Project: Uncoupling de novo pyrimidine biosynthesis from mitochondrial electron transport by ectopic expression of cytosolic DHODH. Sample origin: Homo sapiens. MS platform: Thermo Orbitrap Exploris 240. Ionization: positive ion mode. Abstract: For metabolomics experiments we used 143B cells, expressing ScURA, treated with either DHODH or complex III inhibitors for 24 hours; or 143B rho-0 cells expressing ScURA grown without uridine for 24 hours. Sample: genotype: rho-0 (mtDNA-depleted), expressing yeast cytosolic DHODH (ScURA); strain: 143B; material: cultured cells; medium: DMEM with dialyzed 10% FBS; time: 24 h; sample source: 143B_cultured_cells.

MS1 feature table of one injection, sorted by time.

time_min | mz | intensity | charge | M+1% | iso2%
8.53 | 234.025 | 1.3e5 | - | - | -
8.53 | 383.218 | 8.6e4 | - | - | -
8.53 | 384.967 | 8.6e4 | - | - | -
8.53 | 257.042 | 8.6e4 | - | - | -
8.53 | 192.987 | 7.8e4 | - | - | -
8.54 | 191.066 | 1.4e5 | - | - | -
8.54 | 241.031 | 1.1e5 | - | - | -
8.54 | 297.243 | 9.5e4 | - | - | -
8.54 | 774.772 | 8.5e4 | - | - | -
8.54 | 834.138 | 7.9e4 | - | - | -
8.54 | 815.603 | 7.1e4 | - | - | -
8.56 | 262.103 | 3.9e5 | - | - | -
8.56 | 324.059 | 2.0e5 | - | - | -
8.56 | 259.129 | 1.5e5 | - | - | -
8.56 | 620.017 | 1.0e5 | - | - | -
8.56 | 834.216 | 8.2e4 | - | - | -
8.57 | 105.074 | 2.1e5 | - | - | -
8.57 | 212.102 | 1.6e5 | - | - | -
8.57 | 704.169 | 8.0e4 | - | - | -
8.57 | 212.104 | 6.7e4 | - | - | -
8.57 | 855.067 | 6.5e4 | - | - | -
8.57 | 89.071 | 6.5e4 | - | - | -
8.59 | 235.093 | 4.5e5 | 1 | 10 | -
8.59 | 214.969 | 2.1e5 | - | - | -
8.59 | 637.137 | 7.6e4 | - | - | -
8.59 | 214.107 | 7.4e4 | - | - | -
8.59 | 267.196 | 6.5e4 | - | - | -
8.59 | 488.227 | 6.2e4 | - | - | -
8.60 | 450.019 | 8.1e5 | 1 | 11 | -
8.60 | 299.122 | 4.1e5 | 1 | 12 | -
8.60 | 306.181 | 2.6e5 | - | - | -
8.60 | 292.114 | 6.9e4 | - | - | -
8.62 | 225.196 | 1.5e5 | - | - | -
8.62 | 331.002 | 8.4e4 | - | - | -
8.62 | 279.686 | 7.8e4 | - | - | -
8.62 | 257.075 | 7.0e4 | - | - | -
8.62 | 256.166 | 6.2e4 | - | - | -
8.63 | 285.120 | 3.9e5 | 1 | 15 | -
8.63 | 226.180 | 2.7e5 | - | - | -
8.63 | 262.151 | 2.4e5 | 1 | 12 | 14
8.63 | 240.143 | 1.9e5 | - | - | -
8.63 | 212.090 | 1.8e5 | - | - | -
8.63 | 216.067 | 1.5e5 | - | - | -
8.63 | 95.060 | 8.2e4 | - | - | -
8.63 | 284.085 | 6.0e4 | - | - | -
8.63 | 352.055 | 6.0e4 | - | - | -
8.65 | 146.165 | 9.8e5 | 1 | 8 | -
8.65 | 190.993 | 5.6e5 | - | - | -
8.65 | 472.001 | 2.0e5 | - | - | -
8.65 | 261.156 | 2.0e5 | - | - | -
8.65 | 275.172 | 1.8e5 | - | - | -
8.65 | 289.162 | 1.8e5 | - | - | -
8.65 | 261.121 | 1.7e5 | - | - | -
8.65 | 156.991 | 1.2e5 | - | - | -
8.65 | 358.996 | 1.1e5 | - | - | -
8.65 | 342.203 | 8.4e4 | - | - | -
8.65 | 212.975 | 6.6e4 | - | - | -
8.66 | 204.134 | 2.2e5 | - | - | -
8.66 | 274.990 | 1.5e5 | - | - | -
8.66 | 217.082 | 1.4e5 | - | - | -
8.66 | 303.178 | 1.1e5 | - | - | -
8.66 | 318.177 | 8.2e4 | - | - | -
8.66 | 815.695 | 7.8e4 | - | - | -
8.66 | 730.238 | 6.9e4 | - | - | -
8.66 | 339.264 | 6.6e4 | - | - | -
8.68 | 232.141 | 3.0e5 | - | - | -
8.68 | 156.077 | 1.5e5 | - | - | -
8.68 | 271.104 | 1.3e5 | - | - | -
8.68 | 310.952 | 1.2e5 | - | - | -
8.68 | 220.935 | 8.7e4 | - | - | -
8.70 | 284.197 | 1.3e5 | - | - | -
8.71 | 142.948 | 2.7e5 | - | - | -
8.71 | 262.907 | 2.2e5 | - | - | -
8.71 | 380.858 | 1.4e5 | - | - | -
8.71 | 815.421 | 8.6e4 | - | - | -
8.71 | 372.967 | 6.6e4 | - | - | -
8.73 | 253.009 | 3.6e5 | - | - | -
8.73 | 371.037 | 9.0e4 | - | - | -
8.73 | 338.902 | 7.4e4 | - | - | -
8.73 | 142.026 | 6.7e4 | - | - | -
8.73 | 452.844 | 6.7e4 | - | - | -
8.74 | 460.825 | 3.5e5 | - | - | -
8.74 | 221.077 | 3.2e5 | - | - | -
8.74 | 349.055 | 2.7e5 | - | - | -
8.74 | 240.925 | 1.7e5 | - | - | -
8.74 | 231.027 | 1.2e5 | - | - | -
8.74 | 547.248 | 8.2e4 | - | - | -
8.74 | 352.949 | 6.3e4 | - | - | -
8.76 | 204.087 | 4.2e5 | - | - | -
8.76 | 186.076 | 2.3e5 | - | - | -
8.76 | 357.056 | 1.7e5 | - | - | -
8.76 | 248.088 | 1.3e5 | - | - | -
8.76 | 578.776 | 1.1e5 | - | - | -
8.76 | 528.839 | 9.9e4 | - | - | -
8.76 | 531.864 | 9.5e4 | - | - | -
8.76 | 654.771 | 9.0e4 | - | - | -
8.77 | 514.838 | 1.3e5 | - | - | -
8.77 | 353.921 | 1.1e5 | - | - | -
8.77 | 120.966 | 9.5e4 | - | - | -
8.77 | 454.817 | 7.1e4 | - | - | -
8.79 | 176.971 | 9.1e5 | - | - | -
8.79 | 433.887 | 6.7e5 | - | - | -
8.79 | 658.742 | 1.7e5 | - | - | -
8.79 | 392.882 | 6.7e4 | - | - | -
8.79 | 213.016 | 6.3e4 | - | - | -
8.79 | 714.977 | 6.3e4 | - | - | -
8.79 | 294.905 | 6.1e4 | - | - | -
8.79 | 333.931 | 6.1e4 | - | - | -
8.80 | 136.062 | 4.8e5 | 1 | 6 | -
8.80 | 492.008 | 2.1e5 | - | - | -
8.80 | 653.787 | 1.4e5 | - | - | -
8.80 | 188.958 | 1.4e5 | - | - | -
8.80 | 556.794 | 1.2e5 | - | - | -
8.80 | 490.892 | 1.1e5 | - | - | -
8.80 | 290.146 | 7.7e4 | - | - | -
8.80 | 476.828 | 7.7e4 | - | - | -
8.80 | 719.937 | 7.6e4 | - | - | -
8.80 | 636.760 | 7.5e4 | - | - | -
8.80 | 332.885 | 6.4e4 | - | - | -
8.82 | 336.894 | 7.4e5 | 1 | 5 | -
8.82 | 338.077 | 3.3e5 | - | - | -
8.82 | 116.011 | 2.3e5 | - | - | -
8.82 | 573.821 | 1.1e5 | - | - | -
8.82 | 507.919 | 1.1e5 | - | - | -
8.82 | 618.701 | 9.8e4 | - | - | -
8.82 | 549.400 | 9.2e4 | - | - | -
8.82 | 213.988 | 6.0e4 | - | - | -
8.82 | 720.366 | 6.0e4 | - | - | -
8.84 | 618.199 | 1.1e6 | - | - | -
8.84 | 98.984 | 8.1e5 | - | - | -
8.84 | 193.998 | 1.7e5 | - | - | -
8.84 | 294.938 | 1.6e5 | - | - | -
8.84 | 324.059 | 8.8e4 | - | - | -
8.84 | 262.140 | 8.6e4 | - | - | -
8.84 | 103.956 | 7.6e4 | - | - | -
8.84 | 767.086 | 7.1e4 | - | - | -
8.84 | 400.901 | 6.9e4 | - | - | -
8.84 | 357.934 | 6.9e4 | - | - | -
8.84 | 720.510 | 6.7e4 | - | - | -
8.84 | 68.661 | 6.5e4 | - | - | -
8.85 | 196.961 | 5.3e5 | - | - | -
8.85 | 97.029 | 1.4e5 | - | - | -
8.85 | 190.957 | 1.3e5 | - | - | -
8.85 | 720.223 | 1.1e5 | - | - | -
8.85 | 409.942 | 1.0e5 | - | - | -
8.85 | 588.869 | 7.7e4 | - | - | -
8.87 | 392.915 | 2.0e5 | - | - | -
8.87 | 311.965 | 8.9e4 | - | - | -
8.87 | 766.547 | 7.7e4 | - | - | -
8.87 | 605.896 | 7.3e4 | - | - | -
8.87 | 549.288 | 6.7e4 | - | - | -
8.88 | 205.082 | 4.9e5 | 1 | 8 | -
8.88 | 830.425 | 1.2e5 | - | - | -
8.88 | 830.592 | 1.0e5 | - | - | -
8.88 | 720.080 | 9.4e4 | - | - | -
8.88 | 630.321 | 8.5e4 | - | - | -
8.88 | 391.884 | 8.5e4 | - | - | -
8.88 | 630.196 | 6.8e4 | - | - | -
8.88 | 373.912 | 6.3e4 | - | - | -
8.88 | 295.903 | 6.2e4 | - | - | -
8.90 | 617.823 | 9.7e5 | - | - | -
8.90 | 430.862 | 2.6e5 | - | - | -
8.90 | 766.932 | 9.8e4 | - | - | -
8.90 | 830.341 | 7.1e4 | 2 | 60 | -
8.92 | 618.450 | 4.4e5 | - | - | -
8.92 | 243.027 | 3.1e5 | - | - | -
8.92 | 139.988 | 1.8e5 | - | - | -
8.92 | 293.907 | 1.4e5 | - | - | -
8.92 | 711.936 | 1.3e5 | - | - | -
8.92 | 427.095 | 1.2e5 | - | - | -
8.92 | 236.957 | 8.9e4 | - | - | -
8.92 | 711.865 | 8.6e4 | - | - | -
8.92 | 145.050 | 7.2e4 | - | - | -
8.92 | 141.983 | 6.8e4 | - | - | -
8.93 | 316.904 | 1.7e5 | - | - | -
8.93 | 276.156 | 1.5e5 | - | - | -
8.93 | 712.294 | 1.0e5 | - | - | -
8.93 | 767.009 | 7.8e4 | - | - | -
8.93 | 261.037 | 6.5e4 | - | - | -
8.95 | 320.021 | 3.7e5 | 1 | 10 | -
8.95 | 414.884 | 2.4e5 | - | - | -
8.95 | 618.575 | 2.1e5 | - | - | -
8.95 | 712.008 | 1.5e5 | - | - | -
8.95 | 712.152 | 1.0e5 | - | - | -
8.95 | 380.964 | 7.7e4 | - | - | -
8.95 | 696.843 | 6.2e4 | - | - | -
8.96 | 474.949 | 1.0e6 | 1 | 7 | 43
8.96 | 90.091 | 2.8e5 | - | - | -
8.96 | 766.700 | 1.4e5 | - | - | -
8.96 | 218.943 | 1.1e5 | - | - | -
8.96 | 478.941 | 9.2e4 | - | - | -
8.98 | 283.019 | 2.5e5 | - | - | -
8.98 | 694.848 | 1.5e5 | - | - | -
8.98 | 414.897 | 1.2e5 | - | - | -
8.98 | 454.959 | 1.2e5 | - | - | -
8.98 | 448.835 | 1.1e5 | - | - | -
8.98 | 282.987 | 7.7e4 | - | - | -
8.98 | 500.023 | 7.0e4 | - | - | -
8.98 | 716.830 | 6.9e4 | - | - | -
8.98 | 232.600 | 6.2e4 | - | - | -
8.98 | 235.005 | 6.2e4 | - | - | -
8.99 | 398.953 | 3.4e5 | - | - | -
8.99 | 400.949 | 1.6e5 | - | - | -
8.99 | 322.017 | 1.6e5 | - | - | -
8.99 | 304.162 | 6.9e4 | - | - | -
8.99 | 413.897 | 6.2e4 | - | - | -
9.01 | 498.926 | 6.7e4 | - | - | -
9.03 | 496.930 | 1.7e5 | - | - | -
9.03 | 830.508 | 1.0e5 | - | - | -
9.03 | 616.890 | 8.0e4 | - | - | -
9.04 | 191.066 | 1.1e6 | 1 | 6 | -
9.04 | 329.005 | 1.9e5 | - | - | -
9.04 | 134.045 | 1.0e5 | - | - | -
9.04 | 830.676 | 8.3e4 | - | - | -
9.04 | 173.056 | 7.8e4 | - | - | -
9.06 | 142.948 | 6.2e5 | - | - | -
9.06 | 160.043 | 2.8e5 | - | - | -
9.06 | 245.057 | 1.9e5 | - | - | -
9.06 | 436.879 | 1.2e5 | - | - | -
9.06 | 258.663 | 1.0e5 | 2 | 41 | -
9.06 | 192.987 | 1.0e5 | - | - | -
9.06 | 482.807 | 7.2e4 | - | - | -
9.07 | 358.876 | 2.2e5 | - | - | -
9.07 | 213.048 | 2.2e5 | - | - | -
9.07 | 338.902 | 1.6e5 | - | - | -
9.07 | 214.969 | 8.5e4 | - | - | -
9.07 | 436.867 | 7.7e4 | - | - | -
9.09 | 338.886 | 1.0e5 | - | - | -
9.10 | 198.953 | 4.5e5 | - | - | -
9.10 | 273.037 | 4.1e5 | 1 | 9 | -
9.10 | 706.799 | 1.3e5 | - | - | -
9.10 | 330.073 | 1.2e5 | - | - | -
9.10 | 209.059 | 8.2e4 | - | - | -
9.10 | 452.844 | 7.2e4 | - | - | -
9.12 | 240.925 | 3.1e5 | - | - | -
9.12 | 313.030 | 2.3e5 | - | - | -
9.12 | 380.858 | 1.6e5 | - | - | -
9.12 | 220.935 | 1.5e5 | - | - | -
9.12 | 458.861 | 1.5e5 | - | - | -
9.12 | 318.912 | 9.4e4 | - | - | -
9.12 | 478.835 | 6.6e4 | - | - | -
9.15 | 589.045 | 1.9e5 | - | - | -
9.15 | 594.561 | 7.8e4 | - | - | -
9.17 | 262.907 | 7.0e5 | - | - | -
9.17 | 382.866 | 2.4e5 | - | - | -
9.17 | 360.884 | 1.7e5 | - | - | -
9.17 | 164.930 | 1.3e5 | - | - | -
9.17 | 213.093 | 1.2e5 | - | - | -
9.17 | 767.009 | 6.6e4 | - | - | -
9.17 | 611.026 | 6.5e4 | - | - | -
9.18 | 405.010 | 4.3e5 | 1 | 14 | -
9.18 | 705.797 | 3.5e5 | - | - | -
9.18 | 212.088 | 1.8e5 | - | - | -
9.18 | 766.778 | 1.6e5 | - | - | -
9.18 | 766.623 | 1.4e5 | - | - | -
9.18 | 258.110 | 1.1e5 | - | - | -
9.18 | 166.107 | 1.0e5 | - | - | -
9.18 | 777.264 | 9.2e4 | - | - | -
9.18 | 824.264 | 9.0e4 | - | - | -
9.18 | 677.781 | 7.2e4 | - | - | -
9.18 | 618.826 | 6.8e4 | - | - | -
9.20 | 584.089 | 5.0e5 | 1 | 17 | -
9.20 | 250.038 | 4.6e5 | - | - | -
9.20 | 605.980 | 3.2e5 | - | - | -
9.20 | 706.656 | 3.0e5 | - | - | -
9.20 | 823.429 | 1.9e5 | 3 | 120 | -
9.20 | 830.759 | 1.1e5 | - | - | -
9.20 | 545.960 | 8.6e4 | - | - | -
9.20 | 627.963 | 7.7e4 | - | - | -
9.20 | 549.288 | 6.5e4 | - | - | -
9.20 | 611.067 | 6.2e4 | - | - | -
9.21 | 706.227 | 9.5e5 | - | - | -
9.21 | 705.940 | 7.8e5 | - | - | -
9.21 | 618.325 | 6.9e5 | - | - | -
9.21 | 706.513 | 6.6e5 | - | - | -
9.21 | 617.698 | 6.4e5 | - | - | -
9.21 | 683.967 | 2.8e5 | - | - | -
9.21 | 823.596 | 2.6e5 | 2 | 69 | -
9.21 | 725.926 | 2.6e5 | - | - | -
9.21 | 105.074 | 1.4e5 | - | - | -
9.21 | 298.059 | 1.2e5 | - | - | -
9.21 | 712.223 | 8.9e4 | - | - | -
9.21 | 647.937 | 8.1e4 | - | - | -
9.21 | 594.937 | 6.4e4 | - | - | -
9.21 | 209.173 | 6.1e4 | - | - | -
9.23 | 291.130 | 9.5e5 | 1 | 12 | -
9.23 | 706.370 | 7.4e5 | - | - | -
9.23 | 422.036 | 2.5e5 | - | - | -
9.23 | 823.930 | 1.9e5 | - | - | -
9.23 | 508.022 | 1.6e5 | - | - | -
9.23 | 220.133 | 1.5e5 | - | - | -
9.23 | 841.869 | 1.3e5 | - | - | -
9.23 | 841.618 | 1.3e5 | - | - | -
9.23 | 196.080 | 1.3e5 | - | - | -
9.23 | 565.918 | 1.1e5 | - | - | -
9.23 | 830.842 | 9.3e4 | - | - | -
9.23 | 68.675 | 6.4e4 | - | - | -
9.24 | 710.652 | 1.3e5 | - | - | -
9.24 | 593.059 | 1.3e5 | - | - | -
9.24 | 741.904 | 1.2e5 | - | - | -
9.24 | 139.018 | 1.1e5 | - | - | -
9.24 | 677.495 | 1.1e5 | - | - | -
9.24 | 594.812 | 9.9e4 | - | - | -
9.24 | 605.947 | 9.2e4 | - | - | -
9.24 | 719.091 | 8.4e4 | - | - | -
9.24 | 766.932 | 8.3e4 | - | - | -
9.24 | 662.898 | 7.5e4 | - | - | -
9.26 | 570.999 | 6.2e5 | 1 | 25 | 13
9.26 | 627.949 | 3.6e5 | 1 | 23 | -
9.26 | 525.030 | 1.7e5 | - | - | -
9.26 | 712.008 | 1.5e5 | - | - | -
9.26 | 766.854 | 1.4e5 | - | - | -
9.26 | 545.950 | 1.3e5 | - | - | -
9.26 | 313.176 | 1.2e5 | - | - | -
9.26 | 567.970 | 1.0e5 | - | - | -
9.26 | 127.001 | 9.0e4 | - | - | -
9.26 | 596.187 | 8.8e4 | - | - | -
9.26 | 677.639 | 8.3e4 | - | - | -
9.26 | 531.989 | 8.1e4 | - | - | -
9.26 | 286.238 | 8.0e4 | - | - | -
9.26 | 661.900 | 7.3e4 | - | - | -
9.27 | 563.923 | 3.5e5 | 1 | 53 | -
9.27 | 621.319 | 3.3e5 | - | - | -
9.27 | 621.445 | 2.9e5 | - | - | -
9.27 | 621.570 | 2.7e5 | - | - | -
9.27 | 131.118 | 2.6e5 | - | - | -
9.27 | 827.923 | 2.4e5 | - | - | -
9.27 | 247.094 | 2.2e5 | - | - | -
9.27 | 240.143 | 1.8e5 | - | - | -
9.27 | 348.071 | 1.7e5 | - | - | -
9.27 | 643.927 | 1.4e5 | - | - | -
9.27 | 828.591 | 1.4e5 | - | - | -
9.27 | 592.934 | 1.4e5 | - | - | -
9.27 | 712.080 | 1.3e5 | - | - | -
9.27 | 400.244 | 1.2e5 | - | - | -
9.27 | 546.999 | 1.2e5 | - | - | -
9.27 | 596.313 | 1.1e5 | - | - | -
9.27 | 681.356 | 1.1e5 | - | - | -
9.27 | 760.586 | 9.5e4 | - | - | -
9.27 | 824.429 | 8.2e4 | - | - | -
9.27 | 242.635 | 7.3e4 | - | - | -
9.27 | 262.051 | 6.8e4 | - | - | -
9.29 | 136.062 | 5.4e5 | - | - | -
9.29 | 709.649 | 2.8e5 | - | - | -
9.29 | 621.194 | 2.7e5 | 2 | 69 | -
9.29 | 306.181 | 2.2e5 | - | - | -
9.29 | 586.977 | 1.7e5 | - | - | -
9.29 | 97.991 | 1.7e5 | - | - | -
9.29 | 827.757 | 1.4e5 | - | - | -
9.29 | 593.185 | 1.3e5 | - | - | -
9.29 | 594.686 | 1.2e5 | - | - | -
9.29 | 580.950 | 1.2e5 | 1 | 50 | 55
9.29 | 592.809 | 1.2e5 | 2 | 62 | -
9.29 | 777.187 | 8.7e4 | - | - | -
9.29 | 592.683 | 7.6e4 | - | - | -
9.29 | 726.928 | 7.1e4 | - | - | -
9.29 | 234.185 | 6.7e4 | - | - | -
9.31 | 710.078 | 6.9e5 | - | - | -
9.31 | 484.277 | 5.2e5 | 1 | 28 | -
9.31 | 710.365 | 3.5e5 | - | - | -
9.31 | 531.969 | 1.6e5 | - | - | -
9.31 | 680.926 | 1.6e5 | - | - | -
9.31 | 596.062 | 1.2e5 | - | - | -
9.31 | 823.262 | 9.3e4 | - | - | -
9.31 | 566.050 | 7.1e4 | - | - | -
9.31 | 677.209 | 6.3e4 | - | - | -
9.32 | 709.792 | 4.9e5 | - | - | -
9.32 | 190.082 | 1.1e5 | - | - | -
9.32 | 794.247 | 8.4e4 | 3 | 90 | -
9.32 | 507.971 | 7.1e4 | - | - | -
9.34 | 177.051 | 7.0e5 | - | - | -
9.34 | 709.935 | 6.4e5 | - | - | -
9.34 | 134.045 | 4.6e5 | - | - | -
9.34 | 710.508 | 1.8e5 | - | - | -
9.34 | 371.316 | 8.7e4 | - | - | -
9.34 | 267.144 | 7.5e4 | - | - | -
9.34 | 681.499 | 6.3e4 | - | - | -
9.35 | 364.066 | 3.9e5 | 1 | 11 | -
9.35 | 621.068 | 1.2e5 | - | - | -
9.35 | 319.114 | 1.2e5 | - | - | -
9.35 | 159.040 | 7.3e4 | - | - | -
9.35 | 711.865 | 6.3e4 | - | - | -
9.37 | 551.967 | 2.9e5 | - | - | -
9.37 | 828.257 | 2.8e5 | - | - | -
9.37 | 199.033 | 2.1e5 | - | - | -
9.37 | 649.946 | 2.0e5 | - | - | -
9.37 | 681.069 | 1.8e5 | - | - | -
9.37 | 595.936 | 9.1e4 | - | - | -
9.37 | 386.047 | 8.3e4 | - | - | -
9.37 | 646.627 | 7.6e4 | - | - | -
9.37 | 585.905 | 6.4e4 | - | - | -
9.38 | 659.980 | 1.5e5 | - | - | -
9.38 | 680.783 | 9.1e4 | - | - | -
9.38 | 551.955 | 8.5e4 | - | - | -
9.38 | 565.799 | 7.7e4 | - | - | -
9.40 | 212.098 | 3.5e5 | - | - | -
9.40 | 828.090 | 2.8e5 | - | - | -
9.40 | 303.048 | 2.5e5 | - | - | -
9.40 | 343.040 | 9.5e4 | - | - | -
9.40 | 681.356 | 8.5e4 | - | - | -
